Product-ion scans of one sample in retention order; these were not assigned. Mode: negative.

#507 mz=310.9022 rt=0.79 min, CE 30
232.9249  22; 274.8812  999; 292.8918  559

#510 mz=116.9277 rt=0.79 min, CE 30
73.0284  6; 99.9249  108; 116.9277  999

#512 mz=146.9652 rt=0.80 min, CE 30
57.9747  41; 61.9873  999

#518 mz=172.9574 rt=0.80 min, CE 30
154.9467  999; 172.9574  136

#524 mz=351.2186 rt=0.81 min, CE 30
59.0126  6; 96.9591  8; 255.2330  165; 269.2125  22; 269.2485  8; 271.0976  5;
273.1951  252; 274.8806  9; 292.8910  10; 305.1850  5; 307.1834  11; 332.8443  10;
333.2075  17; 351.2180  999

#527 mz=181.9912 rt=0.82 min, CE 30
78.9849  8; 138.0553  42; 181.9913  999

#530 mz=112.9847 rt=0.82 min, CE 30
68.9947  999; 112.9847  75

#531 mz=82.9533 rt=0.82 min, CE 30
66.9582  38; 82.9532  999

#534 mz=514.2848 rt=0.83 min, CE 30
435.8082  6; 514.2848  999

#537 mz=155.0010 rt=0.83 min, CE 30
59.0128  999; 136.9359  30

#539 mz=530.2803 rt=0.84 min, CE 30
59.0127  97; 72.9550  63; 77.9918  68; 122.9750  138; 126.0448  66; 200.2465  79;
218.0150  74; 248.8363  74; 256.1040  69; 349.3184  73; 417.9454  86; 431.8072  84;
530.2816  999

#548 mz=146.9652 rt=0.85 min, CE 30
57.9746  118; 61.9873  999; 146.9649  23

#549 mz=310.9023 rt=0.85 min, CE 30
232.9246  24; 274.8811  999; 292.8917  554

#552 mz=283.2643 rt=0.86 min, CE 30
265.0735  6; 283.2646  999

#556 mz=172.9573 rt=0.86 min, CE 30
154.9467  999; 172.9574  136

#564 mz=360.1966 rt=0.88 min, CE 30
333.1857  999

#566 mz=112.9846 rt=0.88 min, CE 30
68.9948  999; 112.9847  75

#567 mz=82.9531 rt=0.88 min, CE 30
66.9582  35; 82.9532  999

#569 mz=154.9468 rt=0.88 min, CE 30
59.0128  999; 154.9467  379

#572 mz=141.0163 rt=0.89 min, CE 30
59.0128  999; 141.0200  237

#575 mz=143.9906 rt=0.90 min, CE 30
61.9873  999; 121.1179  30; 143.9930  207

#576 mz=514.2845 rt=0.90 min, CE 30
232.9246  5; 435.8073  5; 514.2849  999

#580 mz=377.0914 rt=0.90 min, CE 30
61.9873  999; 96.9592  291; 124.0066  279; 176.9285  53; 194.9392  114; 228.7997  53;
236.1047  64; 274.8810  723; 277.8771  193; 282.2516  65; 292.8917  546; 293.0637  203;
293.1785  90; 295.8872  148; 296.2315  45; 314.8733  264; 317.8701  242; 360.1488  60

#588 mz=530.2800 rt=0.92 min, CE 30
61.9873  117; 104.0109  60; 140.9926  71; 146.9651  87; 180.1667  78; 211.9702  62;
226.8358  94; 226.8476  117; 229.1562  64; 232.9627  77; 254.9070  75; 260.0611  66;
264.1574  96; 265.8604  64; 300.0627  72; 310.0562  74; 507.9038  66; 530.2810  999

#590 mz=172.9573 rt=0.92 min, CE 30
154.9466  999; 172.9573  141

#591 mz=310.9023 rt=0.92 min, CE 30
274.8811  999; 292.8917  568

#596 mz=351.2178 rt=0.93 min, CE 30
61.9873  5; 96.9591  12; 255.2331  41; 269.2129  10; 271.0616  6; 273.1951  123;
274.8813  7; 292.8911  7; 307.1830  6; 333.2076  11; 351.2180  999

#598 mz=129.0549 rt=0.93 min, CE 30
57.0335  89; 129.0548  999

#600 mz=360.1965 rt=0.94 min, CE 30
61.9873  54; 333.1855  999

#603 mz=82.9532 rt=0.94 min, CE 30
66.9582  37; 82.9532  999

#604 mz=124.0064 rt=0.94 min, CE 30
79.9563  68; 96.9592  999; 124.0066  183

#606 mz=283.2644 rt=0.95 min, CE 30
265.0734  6; 283.2645  999

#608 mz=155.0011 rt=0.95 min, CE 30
58.9835  21; 59.0128  999; 136.9361  22

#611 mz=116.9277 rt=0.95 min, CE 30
99.9249  106; 116.9278  999

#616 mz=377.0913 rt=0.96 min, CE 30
61.9873  999; 96.9592  392; 112.9846  42; 124.0065  376; 194.9394  117; 226.9377  72;
236.1056  43; 261.9070  85; 274.8809  732; 277.8764  160; 279.9170  57; 292.8918  472;
293.1789  135; 295.8881  116; 314.8737  281; 317.8696  197; 335.8812  42; 360.1496  56

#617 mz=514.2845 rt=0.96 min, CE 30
513.5240  7; 513.7839  5; 514.2847  999

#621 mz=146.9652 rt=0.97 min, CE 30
57.9747  36; 61.9560  21; 61.9873  999; 146.9655  22

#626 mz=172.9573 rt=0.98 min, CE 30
154.9467  999; 172.9573  135

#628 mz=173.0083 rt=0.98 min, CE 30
154.9467  999

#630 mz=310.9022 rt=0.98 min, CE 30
274.8812  999; 292.8918  577

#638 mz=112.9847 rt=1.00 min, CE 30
68.9947  999; 112.9847  74

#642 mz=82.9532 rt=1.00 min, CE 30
66.9582  40; 82.9532  999

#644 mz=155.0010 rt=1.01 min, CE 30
59.0128  999; 136.9361  41

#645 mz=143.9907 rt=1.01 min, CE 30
61.9873  999; 77.0038  31; 121.1124  32

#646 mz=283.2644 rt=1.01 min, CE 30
282.9564  10; 283.1113  14; 283.1548  7; 283.1926  9; 283.2645  999

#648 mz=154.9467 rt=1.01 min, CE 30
58.9835  20; 59.0128  999; 154.9466  321

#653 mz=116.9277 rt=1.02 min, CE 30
73.0285  5; 99.9248  102; 116.9277  999

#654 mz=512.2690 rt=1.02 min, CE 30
414.8324  7; 434.8059  11; 512.2690  999

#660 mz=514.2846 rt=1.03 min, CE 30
514.2853  999

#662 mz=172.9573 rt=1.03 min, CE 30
154.9467  999; 172.9574  137

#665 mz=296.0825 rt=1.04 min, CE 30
59.0127  21; 61.9873  95; 134.0464  999; 226.8506  33; 235.9196  84; 236.1264  25;
275.8813  24; 277.8767  778; 296.0821  90

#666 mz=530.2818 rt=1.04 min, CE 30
50.0226  51; 61.9874  63; 65.0412  52; 134.1051  53; 146.9576  50; 158.1895  71;
226.8485  151; 253.2354  56; 369.9786  60; 381.8123  53; 481.6895  60; 530.2839  999

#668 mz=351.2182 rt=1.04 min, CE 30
255.2330  59; 269.2126  5; 271.0979  5; 273.1951  123; 274.8811  11; 292.8914  8;
332.8455  7; 333.2080  7; 351.2180  999

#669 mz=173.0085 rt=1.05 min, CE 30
154.9467  999

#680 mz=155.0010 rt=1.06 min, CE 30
58.9835  21; 59.0128  999; 136.9360  20

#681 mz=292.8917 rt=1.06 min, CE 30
232.9246  196; 274.8811  999; 292.8917  240

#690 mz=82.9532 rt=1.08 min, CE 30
66.9583  37; 82.9533  999

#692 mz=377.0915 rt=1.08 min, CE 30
61.9873  999; 96.9592  919; 112.9843  69; 124.0065  371; 134.0464  77; 194.9395  103;
233.9240  91; 261.9071  58; 274.8810  823; 277.8766  215; 282.2520  66; 292.8917  661;
293.1790  101; 295.8863  167; 314.8735  524; 317.8697  266; 359.8586  61; 360.1479  57

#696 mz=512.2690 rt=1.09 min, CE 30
434.8068  6; 512.2692  999

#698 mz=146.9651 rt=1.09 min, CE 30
57.9747  23; 61.9873  999; 146.9655  26

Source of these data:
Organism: Mus musculus
MS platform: Thermo Q Exactive HF-X Orbitrap
Study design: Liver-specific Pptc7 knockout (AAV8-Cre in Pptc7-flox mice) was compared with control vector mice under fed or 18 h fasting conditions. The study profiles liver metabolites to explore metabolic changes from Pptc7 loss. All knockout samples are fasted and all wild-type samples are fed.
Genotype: hepatic Pptc7 knockout
Material: Liver
Treatment: fasting 18 h
Extract: acetonitrile/methanol/water 4/4/2
Method: HILIC negative mode
Project: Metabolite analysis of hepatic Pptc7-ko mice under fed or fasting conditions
